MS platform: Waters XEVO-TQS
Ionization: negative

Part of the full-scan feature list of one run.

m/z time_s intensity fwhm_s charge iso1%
346.977 328 8.2e6 18 - -
346.720 328 7.6e6 20 - -
346.848 328 7.5e6 16 - -
347.169 328 7.3e6 22 - -
346.913 328 6.8e6 22 - -
291.335 328 6.0e6 10 - -
347.041 328 5.7e6 22 - -
290.695 328 5.6e6 18 - -
346.592 328 5.5e6 18 - -
347.233 328 5.2e6 22 - -
390.963 328 4.7e6 10 - -
136.243 328 3.5e6 31 - -
126.893 328 2.9e6 41 - -
254.709 328 2.8e6 43 - -
127.085 328 2.7e6 51 - -
136.115 328 2.7e6 47 - -
127.021 328 2.2e6 43 - -
310.928 328 2.1e6 14 - -
226.726 328 2.0e6 18 - -
236.716 328 1.9e6 16 - -
291.143 330 8.6e6 10 - -
346.784 330 8.4e6 16 - -
291.207 330 8.3e6 10 - -
347.105 330 8.0e6 27 - -
61.571 330 7.3e6 82 - -
290.951 330 7.0e6 12 - -
391.155 330 6.5e6 10 - -
291.271 330 6.5e6 14 - -
291.015 330 6.1e6 10 - -
290.887 330 6.0e6 14 - -
291.079 330 6.0e6 14 - -
290.823 330 5.9e6 16 - -
290.759 330 5.8e6 14 - -
391.091 330 5.1e6 16 - -
390.579 330 4.9e6 24 - -
390.771 330 4.6e6 14 - -
390.835 330 4.5e6 18 - -
291.399 330 4.5e6 10 - -
391.220 330 4.5e6 31 - -
290.630 330 4.4e6 12 - -
